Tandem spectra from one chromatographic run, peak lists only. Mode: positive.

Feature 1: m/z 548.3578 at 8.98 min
548.3533  999
144.0782  31
377.2110  24
133.0840  23
177.1131  22
545.8477  20
333.1882  16
545.3470  15
221.1369  15
546.3413  15
188.1019  11
166.0907  11
481.2634  10

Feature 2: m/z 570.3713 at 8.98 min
570.3669  999
567.8653  42
133.0843  32
144.0747  27
166.0883  24
289.1612  23
177.1131  22
567.3559  20

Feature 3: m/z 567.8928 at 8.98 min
133.0854  999
166.0918  978
333.1906  741
144.0758  592
375.1932  572

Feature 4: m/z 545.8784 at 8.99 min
177.1114  999
144.0756  752
333.1873  580
377.2118  577
133.0852  548
166.0893  417
221.1352  390
419.2339  378
262.1223  319
289.1611  273
523.3340  270
463.2500  256
375.2045  239
122.0598  216

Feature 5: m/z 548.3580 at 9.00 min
548.3531  999
333.1882  41
177.1122  37
377.2169  29
144.0747  27
545.8489  22
210.1172  20
546.3491  17
166.0895  16
419.2239  15

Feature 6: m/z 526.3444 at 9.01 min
526.3403  999
144.0767  31
523.8397  30
177.1114  26
333.1878  25
133.0854  25
523.3351  24
377.2148  21
188.0989  20
166.0882  17
289.1657  13
524.3397  12
419.2293  11
197.2249  11

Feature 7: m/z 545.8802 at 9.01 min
133.0850  999
377.2119  580
333.1814  548
210.1133  462
177.1131  422
144.0763  406
188.1021  403
117.0917  346

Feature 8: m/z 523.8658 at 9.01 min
133.0858  999
177.1114  992
333.1862  830
166.0903  695
144.0754  555
377.2136  548
375.1953  475
221.1380  444
427.2996  368
199.0952  349
289.1624  346
435.2199  304
240.1067  286
457.3143  275

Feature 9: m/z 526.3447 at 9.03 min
526.3390  999
133.0846  35
166.0897  25
524.8427  23
333.1893  22
144.0777  21
377.2106  21
523.3263  19
177.1137  17
523.8388  13

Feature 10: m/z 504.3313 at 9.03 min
504.3268  999
333.1867  38
501.8194  36
177.1103  33
144.0747  27
377.2196  24
133.0860  23
501.3671  23
481.2549  21
502.3137  20
375.1952  15
502.3745  14
289.1621  14
166.0894  13

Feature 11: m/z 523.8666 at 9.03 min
177.1107  999
144.0754  927
133.0863  662
221.1378  632
377.2100  497
289.1581  479
481.2536  424
413.2862  409
333.1881  355

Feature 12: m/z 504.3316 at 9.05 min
504.3286  999
144.0753  54
501.8245  40
177.1125  36
133.0878  25
501.3206  25
502.3840  24
221.1376  22
166.0860  22
333.1893  18
481.2669  15
377.2153  14
399.2824  14
482.2607  14

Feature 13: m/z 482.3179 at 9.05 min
482.3138  999
377.2169  45
177.1118  43
144.0764  37
480.3607  36
479.8082  35
133.0859  34
221.1362  34
289.1672  27
419.2154  26
479.3029  23
334.1920  22

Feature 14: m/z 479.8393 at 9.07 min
133.0861  999
177.1111  581
333.1854  495
277.0956  361
144.0779  328
377.2186  299
233.0745  297
289.1607  251
166.0906  246
471.3168  223
414.2917  210
437.2338  210
375.1979  193
435.2195  187

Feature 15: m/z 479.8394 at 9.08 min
177.1138  999
144.0759  876
333.1894  851
166.0906  770
289.1686  702
457.2974  599
133.0859  576
377.2161  505
221.1371  425
375.1996  405
419.2277  402
210.1139  382
175.0952  368
463.2596  354

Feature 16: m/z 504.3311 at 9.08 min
504.3276  999
144.0784  72
501.3284  52
501.8221  51
501.3742  48
502.3832  39

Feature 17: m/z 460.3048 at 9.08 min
460.3030  999
457.8018  54
177.1132  33
458.3006  31
233.0753  31
421.2388  31
144.0763  28

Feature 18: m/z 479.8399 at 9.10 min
377.2179  999
133.0848  908
333.1919  811
144.0769  721
221.1341  690
331.1695  690

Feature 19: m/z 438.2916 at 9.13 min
438.2881  999
435.7820  176
435.2765  137
436.2863  98
183.0706  68
277.0967  63

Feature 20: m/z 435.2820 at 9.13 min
435.2805  999
277.0942  177
233.0641  165
251.0761  156
365.1448  152
413.2741  141
259.0820  136
133.0845  132
377.2073  132
337.1613  118

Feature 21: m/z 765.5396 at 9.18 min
765.5295  999

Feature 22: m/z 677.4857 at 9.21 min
677.4799  999

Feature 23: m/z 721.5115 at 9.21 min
721.5035  999
719.4211  11

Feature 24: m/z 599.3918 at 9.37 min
599.3868  999
596.8629  54
144.0753  50
421.2465  45
333.1837  43
133.0851  40
166.0877  40

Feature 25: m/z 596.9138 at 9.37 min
177.1118  999
377.2099  866
133.0846  829
188.1024  811
166.0905  745

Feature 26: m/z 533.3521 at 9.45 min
533.3464  999
144.0746  69
177.1128  63
133.0873  61
530.3821  27
530.3434  25
525.2875  25
166.0882  22
333.1946  19

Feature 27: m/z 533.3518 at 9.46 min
533.3502  999
133.0844  42
334.1957  39
221.1378  35
481.2635  33
177.1151  31
525.2939  30

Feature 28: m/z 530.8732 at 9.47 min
333.1974  999
133.0857  717
221.1400  564
166.0855  556
289.1706  488

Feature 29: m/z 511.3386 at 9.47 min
511.3348  999
508.8269  59
133.0851  52
509.3237  52
177.1118  47
188.1037  37
144.0771  34
397.2749  31

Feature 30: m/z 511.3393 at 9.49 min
511.3362  999
377.2134  91
133.0848  89
508.8317  81
508.3278  55
166.0865  44
397.2699  42
509.3193  40

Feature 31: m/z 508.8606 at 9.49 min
177.1114  999
377.2185  790
133.0843  773
333.1895  635
144.0783  536
481.2714  395

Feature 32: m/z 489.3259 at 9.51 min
489.3224  999
144.0736  32
486.8119  30
333.1937  28
378.2154  28
166.0880  26
486.3096  25
133.0885  23

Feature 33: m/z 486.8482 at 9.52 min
333.1899  999
133.0852  943
177.1127  771
144.0762  732
377.2185  603
166.0877  573
277.0929  457

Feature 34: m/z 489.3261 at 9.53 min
489.3199  999
133.0865  86
177.1137  55
333.1896  50
377.2180  50
166.0896  48

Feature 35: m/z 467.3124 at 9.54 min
467.3084  999
177.1115  57
464.2986  53

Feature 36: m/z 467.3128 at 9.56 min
467.3088  999
177.1144  93
464.2897  89
133.0845  68
377.2163  66

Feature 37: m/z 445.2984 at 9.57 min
445.2953  999
442.7879  149
442.2921  126

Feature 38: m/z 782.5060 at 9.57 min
782.5010  999
779.5563  157
780.5561  114
133.0853  111
188.1008  71
166.0887  61
221.1433  50
177.1087  44
117.0915  43
779.9882  39
144.0736  38
313.3173  38

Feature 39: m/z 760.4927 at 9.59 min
760.4890  999
177.1113  76
144.0755  60
133.0864  45
188.1028  44
166.0896  43
377.2180  34
421.2424  33
758.4806  20
210.1154  20
333.1869  19
254.1425  19
443.3003  18
265.1596  17

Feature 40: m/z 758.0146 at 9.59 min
166.0894  999
377.2153  882
144.0762  840
133.0863  798
177.1103  770
333.1894  639
188.1031  472
210.1161  469
455.3292  405
232.1251  377
221.1414  368
313.3147  310
515.3645  310
427.2989  307

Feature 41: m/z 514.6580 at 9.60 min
514.6558  999
512.6528  882

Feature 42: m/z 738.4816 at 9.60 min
738.4753  999
735.5235  105
736.5255  63
144.0780  35
166.0903  28
177.1135  26
333.1899  21
188.1010  17
210.1137  17
377.2155  16
232.1311  15
133.0864  15
117.0952  14
221.1374  13

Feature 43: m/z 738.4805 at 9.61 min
738.4745  999
735.5241  100
736.5282  81
133.0848  41
144.0773  29
177.1118  25
377.2168  19
188.1018  19
166.0901  16
421.2458  15
463.2525  13
221.1362  13
485.3494  13
735.9694  13

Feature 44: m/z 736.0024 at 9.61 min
144.0759  999
177.1118  808
188.1024  796
133.0856  782
333.1853  405
166.0885  404
377.2185  385
210.1159  287
421.2417  282
265.1703  222
289.1578  192
232.1321  189
221.1344  187
419.2185  177

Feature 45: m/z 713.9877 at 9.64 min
144.0758  999
177.1106  893
133.0872  871
377.2175  832
188.1023  779
166.0904  712
333.1908  595
210.1163  515
221.1388  465
421.2370  464
313.3117  337
419.2339  317
289.1638  265
465.2640  259

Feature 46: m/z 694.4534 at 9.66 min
694.4476  999
691.4942  120
692.4983  82
144.0759  25
133.0852  23
177.1117  21
333.1874  20
377.2163  19
166.0892  18
188.1017  11
485.3473  10
691.9453  10
421.2395  9
457.3002  9

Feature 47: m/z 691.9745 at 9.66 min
133.0852  999
177.1095  951
377.2144  715
144.0754  697
166.0890  542
188.1016  472
333.1850  377
221.1382  366
421.2346  280
375.2036  251
232.1258  243
265.1606  199
210.1159  197
155.1787  182

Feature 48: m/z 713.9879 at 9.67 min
672.9355  999
144.0762  908
177.1117  656
133.0849  596
166.0879  588
313.2994  517
188.0944  466

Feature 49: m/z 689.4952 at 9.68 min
133.0847  999
177.1098  854
166.0884  737
221.1378  511
188.0999  393
144.0743  323
377.2136  279
441.3148  275
199.1249  214
421.2396  197
471.3330  190
686.4307  185
333.1901  172
254.1409  162

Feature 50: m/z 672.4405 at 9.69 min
672.4335  999
166.0891  26
133.0847  25
144.0752  25
177.1115  24
377.2118  21
333.1886  16
188.1031  14
421.2377  12
221.1356  12
669.4186  8
210.1154  8
375.1960  8
413.2846  7

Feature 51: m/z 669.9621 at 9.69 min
133.0859  999
166.0894  737
333.1880  731
144.0763  729
177.1106  672
377.2146  502
188.1017  449
421.2409  435
221.1372  266
210.1157  263
463.2455  225
331.1731  183
443.2968  174
289.1664  170

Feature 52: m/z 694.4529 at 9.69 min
694.4457  999
691.4936  514
692.4966  350
177.1129  49
166.0904  34
333.1885  25
133.0857  22
188.0983  20
144.0751  19
419.2249  19
377.2198  18
289.1691  16

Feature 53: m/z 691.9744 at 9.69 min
133.0842  999
166.0866  533
188.1019  514
333.1899  420
144.0754  409
650.4273  369
177.1118  358
221.1441  296

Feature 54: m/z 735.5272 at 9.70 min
735.5218  999
133.0844  24

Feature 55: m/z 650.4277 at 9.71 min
650.4228  999
647.4716  194
648.4749  135
166.0892  29
144.0767  25
133.0861  25
377.2159  24
177.1112  22
221.1387  14
333.1866  12
188.1046  11
117.0908  9
647.9186  8
210.1154  8

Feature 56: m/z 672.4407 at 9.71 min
672.4344  999
144.0755  47
133.0847  32
177.1107  31
377.2174  18
166.0885  17
221.1399  16
283.2630  15
333.1870  13
378.2139  12
429.2815  11
287.1432  11
658.3783  10
188.1049  10

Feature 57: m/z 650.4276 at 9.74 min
650.4233  999
647.4714  481
648.4758  391
177.1115  33
144.0768  31
133.0862  26
377.2207  23
188.1035  22
210.1140  16
166.0914  11
221.1442  11
421.2387  11
333.1885  10

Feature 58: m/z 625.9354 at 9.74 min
144.0756  999
133.0864  712
177.1111  510
188.1026  470
377.2169  461
166.0885  442
421.2354  242
333.1906  238
378.2181  213
221.1381  200
210.1139  195
289.1651  193
385.2526  187
471.3284  168

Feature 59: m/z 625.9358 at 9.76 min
133.0860  999
144.0773  897
283.2633  820
333.1872  668
177.1110  603
166.0887  531
377.2158  527
221.1374  452
188.1019  349
421.2389  272
613.3387  261
284.2628  254
289.1614  233
457.3040  209

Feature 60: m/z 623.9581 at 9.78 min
283.2617  999
133.0859  698
166.0882  543
177.1115  531
144.0765  426
221.1369  338
333.1843  304
188.1029  291
210.1171  206
621.3832  203
331.1674  199
485.3427  194
377.2132  181
421.2384  150

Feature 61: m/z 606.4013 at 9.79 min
606.3973  999
603.4463  748
604.4498  531
133.0857  21
177.1126  19
144.0764  18

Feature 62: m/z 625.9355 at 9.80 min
133.0853  999
283.2618  916
166.0905  813
177.1107  629
421.2401  451
144.0769  362
584.8803  306

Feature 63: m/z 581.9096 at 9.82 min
133.0863  999
144.0759  906
283.2619  876
177.1123  830
377.2142  746
333.1877  610
166.0895  509
421.2462  405
221.1389  343
569.3187  331
188.1022  288
413.2906  260
284.2657  236
499.3643  225

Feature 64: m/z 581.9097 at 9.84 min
133.0857  999
283.2642  807
177.1118  760
144.0765  685
333.1901  673
166.0878  596
377.2141  578
421.2383  395
188.1032  281
289.1603  269
375.2004  245
349.1767  216
443.2969  214
569.3245  192

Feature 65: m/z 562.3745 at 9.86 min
562.3686  999
559.4177  784
560.4205  669
177.1116  32
144.0764  29
333.1869  25
133.0863  22
166.0903  22
485.3803  21

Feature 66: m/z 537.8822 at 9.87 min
133.0851  999
177.1125  773
144.0760  749
377.2137  639
166.0898  515
525.2893  500
333.1859  483
188.0997  369
283.2625  320
221.1380  299
419.2284  279
465.2626  272
378.2163  265
375.2006  254

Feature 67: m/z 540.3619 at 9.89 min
540.3566  999
133.0851  34
177.1113  27
144.0764  25
333.1882  22
377.2151  21
166.0876  14
188.1015  11
421.2382  11
525.2955  10
289.1589  8
419.2274  8
537.3501  8
529.3693  7

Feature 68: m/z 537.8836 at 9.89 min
177.1122  999
133.0858  774
144.0754  565
333.1873  432
377.2145  379
166.0917  360
419.2247  256
188.1024  251
525.2897  225
221.1373  212
289.1597  182
334.1970  162
375.1977  156
421.2384  150

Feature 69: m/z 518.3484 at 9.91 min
518.3419  999
515.3912  569
516.3954  415
144.0769  39
133.0853  32
177.1117  25
333.1859  22
441.3513  18
515.8330  17
377.2133  17
166.0872  13
421.2426  13

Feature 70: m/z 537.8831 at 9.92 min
133.0845  999
377.2137  715
289.1559  616
177.1108  545
525.2828  538
536.2541  468
166.0904  453
333.1869  394

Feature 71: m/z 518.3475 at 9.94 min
518.3422  999
515.3929  585
516.3946  382
441.3456  56
144.0770  51
377.2183  50
133.0827  37
177.1127  34
188.1024  32

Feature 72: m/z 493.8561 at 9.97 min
133.0872  999
177.1148  556
377.2173  545
481.2561  479
144.0763  460
333.1878  424
457.3109  352
482.2711  347
419.2283  305
166.0909  271
421.2348  228

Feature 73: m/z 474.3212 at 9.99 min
474.3170  999
471.3659  255
472.3685  201
133.0858  37
377.2065  32
471.3090  29
144.0777  24
333.1956  19
457.3177  16
177.1103  16
217.1081  15

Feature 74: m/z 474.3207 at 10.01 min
471.3666  999
474.3159  914
472.3698  658
144.0756  104
166.0877  82
133.0859  80
471.3058  76

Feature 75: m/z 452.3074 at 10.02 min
452.3046  999
449.7979  89
277.0965  75

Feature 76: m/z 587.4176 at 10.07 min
587.4133  999
587.3119  31

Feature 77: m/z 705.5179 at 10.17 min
705.5114  999
223.0577  16

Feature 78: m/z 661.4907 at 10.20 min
661.4855  999
660.4628  11

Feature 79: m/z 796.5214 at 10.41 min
796.5130  999
144.0747  108
377.2147  55
166.0890  55
210.1160  48
177.1113  48
188.1011  35
133.0853  34
221.1349  31
421.2374  25
199.0929  24

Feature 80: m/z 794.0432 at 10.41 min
144.0751  999
166.0882  720
133.0864  709
177.1083  682
210.1149  399
221.1395  350
117.0900  325
232.1309  298
276.1634  250
188.1010  246
377.2124  237

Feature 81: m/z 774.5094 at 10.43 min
774.5027  999
144.0745  80
166.0884  70
177.1109  61
377.2157  55
421.2457  39
188.1016  37
471.3305  31
133.0854  29
333.1903  21
314.2490  20
699.3580  20
122.0607  19
289.1556  18

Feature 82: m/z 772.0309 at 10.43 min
133.0856  999
177.1124  855
144.0760  784
188.1034  662
377.2128  463
772.0195  462
166.0905  421
421.2415  337
199.1208  305
210.1129  292
221.1380  278
378.2145  277
333.1904  261
178.1089  255

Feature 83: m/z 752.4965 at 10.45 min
752.4897  999
133.0855  85
144.0757  59
188.1016  44
177.1099  35
377.2152  29
166.0890  24
333.1908  24
421.2374  22
750.5078  19
419.2243  16
259.1150  16
471.3216  13
145.0788  13

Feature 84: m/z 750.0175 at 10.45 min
166.0901  999
144.0753  680
177.1113  679
188.1015  551
133.0869  503
750.0106  359
221.1402  349
377.2164  304
117.0888  248
314.7498  247
378.2193  227
375.1907  210
289.1598  204
210.1152  194

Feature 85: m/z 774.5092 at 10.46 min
774.5023  999
177.1141  98
144.0750  76
133.0877  70
166.0891  54
188.1020  50

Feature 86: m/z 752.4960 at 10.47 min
752.4877  999
144.0775  35
133.0853  29
377.2147  24
210.1165  22
457.3177  18
463.2567  16
421.2418  14
232.1293  14
166.0892  13
331.1716  13
177.1082  12
333.1914  12
557.4020  12

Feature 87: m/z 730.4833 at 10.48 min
730.4766  999
177.1103  44
144.0756  30
166.0920  28
188.1035  27
133.0853  24
210.1136  20
221.1387  17
333.1857  15
727.4948  14
421.2379  13
377.2110  10
727.9793  10
254.1407  9

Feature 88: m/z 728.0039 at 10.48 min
133.0859  999
166.0895  728
177.1116  720
144.0753  536
210.1163  453
377.2155  446
188.1016  365
221.1389  330
421.2422  191
232.1294  176
333.1857  165
529.3770  164
254.1401  151
243.1174  144

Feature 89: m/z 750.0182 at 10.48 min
133.0849  999
177.1122  824
166.0900  710
144.0757  609
471.3342  304
188.1022  263
210.1132  261
377.2123  240

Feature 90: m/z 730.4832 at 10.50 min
730.4760  999
166.0872  46
133.0845  42
144.0761  38
177.1122  38
188.1024  31
377.2134  26
199.0909  21
232.1249  18
333.1852  15
421.2400  15
529.3634  13
210.1166  12
422.2477  10

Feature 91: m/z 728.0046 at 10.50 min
133.0857  999
177.1110  835
166.0894  758
144.0758  673
188.1001  603
421.2406  469
210.1136  394
221.1395  349
377.2128  348
124.0804  305
333.1884  234
471.3325  221
232.1279  200
419.2252  176

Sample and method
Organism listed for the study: Homo sapiens
Instrument: maXis
Preparation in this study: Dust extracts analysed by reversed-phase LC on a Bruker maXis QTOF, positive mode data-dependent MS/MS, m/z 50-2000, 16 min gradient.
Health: no asthma
Material: child mattress dust
Study: Mattress Dust
Tags: asthma
MassIVE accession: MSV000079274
